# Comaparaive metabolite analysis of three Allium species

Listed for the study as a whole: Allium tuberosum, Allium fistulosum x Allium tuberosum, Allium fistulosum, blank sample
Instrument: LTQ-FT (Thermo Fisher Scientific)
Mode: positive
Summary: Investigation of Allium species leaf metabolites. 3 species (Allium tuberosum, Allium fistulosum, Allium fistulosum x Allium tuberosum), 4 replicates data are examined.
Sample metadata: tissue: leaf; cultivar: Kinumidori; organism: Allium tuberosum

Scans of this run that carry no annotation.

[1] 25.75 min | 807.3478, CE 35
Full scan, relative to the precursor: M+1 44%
[613.2223, 376] [645.2497, 144] [652.1959, 67] [684.2361, 54] [775.2166, 999]

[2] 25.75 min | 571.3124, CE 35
[307.3229, 33] [391.1359, 44] [408.2933, 55] [409.2183, 64] [482.8010, 49] [484.9980, 47]
[492.2979, 51] [506.0239, 87] [511.1761, 47] [513.9410, 34] [527.0333, 85] [539.5031, 91]
[541.2606, 999] [541.9913, 778] [543.0203, 102] [549.4536, 53] [552.3276, 95] [553.1776, 97]
[561.5617, 257] [562.3560, 93]

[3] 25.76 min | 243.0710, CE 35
[81.0291, 60] [116.0526, 62] [139.9369, 40] [147.0723, 33] [168.1381, 39] [170.0170, 45]
[173.1059, 92] [183.0960, 130] [185.0352, 54] [187.1579, 127] [198.9796, 325] [201.1535, 115]
[201.9209, 346] [211.0049, 34] [215.2493, 262] [222.2467, 252] [223.9944, 82] [225.0999, 999]
[225.8439, 57] [228.2006, 41] [231.8818, 56] [234.9930, 33] [235.9882, 44]

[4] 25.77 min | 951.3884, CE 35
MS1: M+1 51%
[757.3428, 142] [789.1523, 117] [796.2531, 223] [828.1944, 78] [901.3329, 55] [919.3044, 999]
[933.3841, 40]

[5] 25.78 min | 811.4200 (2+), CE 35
[308.2283, 50] [666.1037, 235] [667.0727, 68] [679.8255, 436] [680.5438, 588] [681.6188, 43]
[722.6880, 219] [723.6484, 68] [728.0062, 61] [736.3522, 999] [737.0754, 992] [737.9545, 64]
[788.1234, 418] [788.9758, 79] [793.2856, 110] [794.0422, 77] [801.8282, 78] [994.5506, 78]
[995.5506, 41] [1065.5045, 130] [1066.5912, 61] [1164.4996, 300] [1165.5288, 149] [1166.6156, 72]
[1221.5835, 94] [1222.6202, 71]

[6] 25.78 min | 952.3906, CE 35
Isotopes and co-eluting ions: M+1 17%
[757.2911, 141] [758.2812, 57] [789.2678, 170] [790.2339, 42] [796.2457, 217] [797.2551, 89]
[828.2541, 95] [901.3144, 54] [902.4290, 36] [919.2755, 999] [920.2906, 517] [933.3578, 38]

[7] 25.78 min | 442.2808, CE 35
[288.2366, 58] [304.2694, 30] [306.1455, 999]

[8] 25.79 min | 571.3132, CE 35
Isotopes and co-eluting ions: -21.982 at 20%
[350.1901, 45] [405.0523, 33] [408.1542, 35] [409.1426, 85] [449.2399, 49] [482.9789, 63]
[483.7114, 53] [485.0793, 36] [491.9336, 53] [506.1169, 97] [507.5319, 31] [511.0240, 38]
[527.0214, 69] [530.3728, 30] [535.2334, 34] [539.0726, 42] [540.0915, 134] [541.3472, 999]
[542.0604, 648] [543.0008, 97] [553.1435, 172] [561.3721, 148] [562.0562, 97]

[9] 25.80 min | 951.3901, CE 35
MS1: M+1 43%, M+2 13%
[757.1932, 147] [789.1895, 133] [796.3075, 213] [828.2397, 72] [901.2536, 71] [919.3006, 999]
[933.2806, 46]

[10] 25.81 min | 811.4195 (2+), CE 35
[666.0801, 152] [680.1369, 447] [681.0640, 56] [722.4295, 77] [723.1512, 70] [727.6943, 38]
[736.5911, 999] [737.4745, 222] [788.0737, 179] [788.9614, 53] [793.2326, 62] [794.0770, 38]
[801.7869, 58] [994.4907, 42] [1065.4265, 77] [1066.5371, 31] [1164.5769, 168] [1165.5972, 109]
[1166.6576, 40] [1221.6443, 70] [1222.6597, 40]

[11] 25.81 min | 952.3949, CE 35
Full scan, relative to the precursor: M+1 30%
[666.2387, 32] [757.2764, 173] [758.2569, 94] [789.2299, 135] [790.2271, 44] [796.2488, 224]
[797.2875, 140] [828.2731, 89] [829.3489, 40] [901.3670, 58] [902.4063, 45] [919.3281, 999]
[920.2980, 725] [933.3696, 31]

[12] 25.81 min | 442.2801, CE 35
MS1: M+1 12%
[288.1335, 60] [306.1738, 999]

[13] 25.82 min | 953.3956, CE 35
[758.2866, 77] [759.3596, 115] [790.3311, 53] [791.3747, 75] [796.3576, 34] [797.4571, 166]
[798.3478, 166] [829.2473, 37] [830.1909, 56] [902.4673, 32] [903.3759, 58] [919.5268, 44]
[920.3299, 404] [921.2778, 999] [935.4267, 55]

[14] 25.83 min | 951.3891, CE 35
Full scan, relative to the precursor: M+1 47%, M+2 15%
[757.2792, 144] [789.3172, 117] [796.2304, 241] [828.2163, 63] [901.4362, 47] [919.2812, 999]
[933.4709, 47]

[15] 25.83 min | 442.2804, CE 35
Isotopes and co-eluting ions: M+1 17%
[288.2406, 64] [306.1953, 999]

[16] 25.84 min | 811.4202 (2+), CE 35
[666.0484, 119] [680.0869, 516] [681.0388, 91] [722.6895, 111] [727.7401, 40] [736.6076, 999]
[737.5239, 168] [788.2060, 153] [789.1465, 42] [793.1870, 75] [794.0984, 31] [801.7727, 51]
[994.4442, 38] [1065.5447, 81] [1066.5175, 42] [1164.5963, 128] [1165.5852, 98] [1166.6847, 33]
[1221.6323, 53] [1222.6122, 42]

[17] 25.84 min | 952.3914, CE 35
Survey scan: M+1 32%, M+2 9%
[757.2446, 157] [758.2612, 48] [789.2370, 161] [796.2557, 234] [797.2486, 78] [828.1986, 70]
[829.2331, 30] [901.3624, 45] [919.3314, 999] [920.2767, 458] [933.3664, 38]

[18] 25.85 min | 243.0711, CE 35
[88.0048, 32] [97.0005, 30] [102.1265, 82] [107.0315, 36] [115.1332, 39] [128.8969, 56]
[145.0323, 64] [147.1559, 83] [165.1146, 143] [167.1340, 33] [169.1883, 109] [173.1587, 61]
[175.0503, 49] [183.1378, 53] [187.1019, 110] [196.2476, 113] [197.1092, 137] [198.9019, 427]
[202.0959, 466] [205.1630, 109] [211.2452, 168] [213.2482, 72] [214.0368, 102] [215.1014, 96]
[222.0822, 63] [225.1391, 999] [228.0862, 41] [234.0294, 211]

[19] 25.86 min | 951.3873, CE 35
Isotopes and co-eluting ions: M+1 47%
[757.1939, 169] [789.2126, 116] [796.2219, 231] [828.1934, 70] [901.3638, 50] [919.2703, 999]
[933.4490, 42]

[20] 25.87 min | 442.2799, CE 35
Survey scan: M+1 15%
[288.2195, 58] [306.2040, 999]

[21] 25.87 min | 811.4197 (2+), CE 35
[665.8359, 59] [666.4700, 69] [679.8587, 313] [680.5366, 284] [722.6551, 163] [727.6957, 40]
[736.6004, 999] [737.5579, 170] [788.1260, 170] [788.9051, 31] [793.2458, 61] [794.0908, 47]
[801.7861, 58] [994.4396, 47] [995.4953, 36] [1065.4937, 81] [1066.5591, 47] [1164.5857, 158]
[1165.5616, 110] [1166.6191, 50] [1221.5198, 51] [1222.5371, 50]

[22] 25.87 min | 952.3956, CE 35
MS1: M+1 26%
[757.3102, 165] [758.3760, 82] [789.3026, 160] [790.2353, 53] [796.2441, 253] [797.2898, 120]
[828.1994, 75] [829.3510, 51] [901.3120, 50] [902.4310, 41] [919.3063, 999] [920.3402, 698]
[934.4073, 33]

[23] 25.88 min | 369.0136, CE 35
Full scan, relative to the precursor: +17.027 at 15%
[112.9185, 54] [137.0432, 126] [154.9346, 999] [177.0155, 35] [214.9245, 304] [231.1738, 146]
[249.0265, 74] [315.1100, 118] [332.8720, 281] [351.0742, 34] [352.9823, 138]

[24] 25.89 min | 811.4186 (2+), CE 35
[308.3004, 44] [439.2126, 39] [538.4061, 38] [666.0349, 181] [666.8617, 34] [680.0839, 726]
[681.0147, 184] [722.6549, 204] [727.6934, 74] [728.3382, 50] [736.3561, 999] [737.0554, 924]
[738.0461, 43] [788.1368, 287] [789.1917, 85] [793.0913, 119] [794.0529, 93] [795.3530, 34]
[801.7469, 72] [802.5257, 31] [994.5210, 68] [995.5064, 34] [1065.4905, 103] [1066.5175, 75]
[1164.5214, 235] [1165.5498, 145] [1166.5840, 57] [1221.5470, 112] [1222.6915, 73]

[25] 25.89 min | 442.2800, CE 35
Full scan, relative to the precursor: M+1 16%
[288.1927, 63] [306.1714, 999]

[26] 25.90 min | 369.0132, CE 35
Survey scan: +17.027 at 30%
[112.9545, 93] [127.1022, 30] [136.9783, 163] [154.9656, 999] [177.0603, 103] [196.9221, 35]
[215.0717, 460] [230.9015, 170] [248.8589, 100] [314.7807, 126] [332.8933, 428] [337.0309, 77]
[350.8565, 160] [353.0988, 288]

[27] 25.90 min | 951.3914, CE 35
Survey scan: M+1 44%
[757.2126, 149] [789.2186, 114] [796.2087, 238] [828.2561, 69] [901.3404, 45] [919.3411, 999]
[933.4335, 55]

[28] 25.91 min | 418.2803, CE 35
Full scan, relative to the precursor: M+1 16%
[144.0773, 291] [187.0807, 51] [246.1829, 63] [270.1995, 328] [288.1627, 999]

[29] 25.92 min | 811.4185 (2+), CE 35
[665.8004, 72] [666.6087, 77] [680.0997, 522] [681.0057, 90] [722.3940, 74] [723.1205, 80]
[736.5881, 999] [737.5070, 213] [787.8559, 73] [788.5613, 131] [793.5822, 72] [801.7437, 55]
[994.5486, 38] [1065.5066, 63] [1066.5022, 39] [1164.5896, 145] [1165.5734, 97] [1166.5856, 49]
[1221.5117, 71] [1222.6149, 53]

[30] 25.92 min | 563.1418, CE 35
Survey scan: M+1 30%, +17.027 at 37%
[247.0484, 140] [311.2345, 156] [324.0204, 105] [329.1097, 999] [353.0525, 235] [369.8814, 120]
[371.0879, 305] [395.0484, 158] [399.2883, 106] [400.3840, 348] [401.2213, 131] [416.3431, 275]
[420.3950, 115] [421.0588, 160] [432.7513, 214] [434.3505, 407] [439.0276, 199] [475.4260, 293]
[477.0893, 109] [501.5153, 146] [502.3193, 135] [503.2519, 197] [513.4296, 137] [518.2101, 308]
[519.0291, 508] [531.3746, 199] [533.5612, 810] [534.4180, 389] [542.6209, 185] [544.4152, 310]
[545.2410, 621] [546.2705, 103] [547.1689, 126] [549.2097, 135] [549.9100, 151] [554.5416, 199]

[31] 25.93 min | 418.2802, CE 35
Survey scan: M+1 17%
[144.1043, 336] [187.1390, 61] [205.1413, 47] [246.2052, 72] [252.2148, 32] [270.1795, 351]
[288.1425, 999]

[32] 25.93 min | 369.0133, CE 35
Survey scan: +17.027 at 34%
[112.9315, 47] [137.0300, 155] [154.8750, 999] [177.1100, 166] [197.1575, 37] [215.0066, 402]
[231.0298, 96] [248.8984, 96] [304.7470, 36] [315.0596, 93] [323.1045, 51] [325.3449, 35]
[327.1803, 60] [332.8861, 354] [337.0591, 68] [350.7572, 124] [353.0144, 481]

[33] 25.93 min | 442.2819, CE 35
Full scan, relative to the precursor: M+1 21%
[288.1990, 70] [306.1098, 999] [427.0388, 41]

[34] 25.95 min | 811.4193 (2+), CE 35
[308.1974, 40] [456.1216, 43] [666.0715, 193] [667.0132, 46] [680.0701, 798] [681.0311, 157]
[722.6733, 210] [723.6608, 62] [727.7150, 55] [728.4890, 73] [736.3826, 968] [737.0807, 999]
[738.0526, 43] [788.1259, 279] [789.1567, 73] [793.0910, 139] [793.9323, 67] [801.3810, 39]
[802.1835, 75] [994.5657, 61] [1065.5919, 95] [1066.5099, 67] [1164.5662, 259] [1165.5801, 147]
[1166.5767, 52] [1221.5205, 93] [1222.5610, 82] [1223.7598, 34]

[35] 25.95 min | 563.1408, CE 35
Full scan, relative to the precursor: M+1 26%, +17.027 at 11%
[177.0841, 120] [247.0625, 249] [311.3018, 278] [315.0309, 120] [324.3212, 171] [329.0336, 999]
[353.0200, 308] [369.0080, 116] [370.3712, 116] [375.0852, 186] [415.0541, 135] [416.3401, 311]
[421.1774, 228] [429.0872, 131] [434.2302, 396] [439.0781, 216] [462.3038, 188] [466.0408, 134]
[475.1944, 439] [475.9357, 145] [498.7208, 119] [501.9348, 179] [503.1882, 124] [518.3234, 454]
[519.2614, 337] [527.3563, 136] [530.8946, 141] [532.3923, 246] [533.2626, 626] [534.0212, 437]
[541.0742, 149] [544.3561, 313] [545.2149, 752] [549.0280, 210] [551.3983, 192] [553.5866, 239]

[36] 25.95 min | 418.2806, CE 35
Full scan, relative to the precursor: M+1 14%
[127.0383, 31] [144.1008, 288] [186.2003, 31] [186.9935, 68] [205.1111, 36] [246.2457, 77]
[252.1452, 34] [270.1671, 324] [288.1622, 999]

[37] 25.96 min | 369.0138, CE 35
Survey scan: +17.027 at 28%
[112.8828, 85] [136.9995, 107] [153.0358, 36] [154.9339, 999] [177.1436, 120] [214.9649, 423]
[230.9873, 72] [322.9101, 31] [325.1814, 54] [327.2616, 81] [332.7150, 126] [350.2636, 88]
[351.2737, 145] [352.9243, 301]

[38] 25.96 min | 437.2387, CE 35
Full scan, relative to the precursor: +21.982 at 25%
[147.1042, 53] [209.1756, 47] [233.2446, 116] [265.1204, 64] [279.0187, 91] [290.7722, 80]
[296.2583, 94] [323.2098, 57] [325.7342, 60] [341.2515, 74] [345.8188, 77] [346.7535, 81]
[348.0454, 60] [351.2666, 472] [353.0429, 48] [362.1249, 85] [363.1590, 58] [364.8322, 95]
[368.8889, 111] [375.2135, 68] [376.4089, 194] [377.2411, 174] [380.0636, 59] [380.9721, 105]
[381.7103, 47] [390.3747, 65] [393.1992, 276] [394.2323, 131] [395.1497, 54] [405.3244, 44]
[407.4662, 175] [419.1362, 999] [422.9268, 228] [427.9550, 68] [428.8159, 54] [435.2402, 91]

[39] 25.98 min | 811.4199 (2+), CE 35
[308.2655, 38] [538.2623, 32] [665.8839, 103] [666.5850, 101] [679.8036, 399] [680.5742, 493]
[722.6313, 175] [728.0671, 73] [736.3215, 785] [737.0731, 999] [788.1337, 288] [788.9937, 43]
[793.2856, 136] [794.1292, 32] [801.6776, 76] [994.5320, 55] [995.5020, 32] [1065.4939, 103]
[1066.5181, 69] [1164.5236, 253] [1165.4980, 151] [1166.5925, 46] [1221.5911, 127] [1222.6234, 55]

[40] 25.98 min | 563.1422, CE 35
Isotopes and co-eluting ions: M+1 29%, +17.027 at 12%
[177.2223, 99] [247.1051, 305] [311.2492, 109] [329.1445, 999] [353.2007, 154] [400.3091, 90]
[401.4943, 282] [416.3773, 160] [420.9870, 227] [431.8135, 140] [432.7645, 138] [434.2466, 438]
[438.5321, 158] [439.2393, 90] [449.9682, 139] [474.8806, 90] [475.9254, 89] [476.9406, 82]
[501.9476, 220] [512.8951, 106] [518.2653, 119] [519.2155, 259] [527.0486, 77] [531.5552, 237]
[532.6039, 87] [533.6943, 616] [534.3760, 375] [535.0244, 128] [542.5289, 243] [544.4380, 257]
[545.1638, 344] [547.1141, 108] [549.0438, 346] [550.0778, 134] [553.5500, 147] [554.4907, 135]
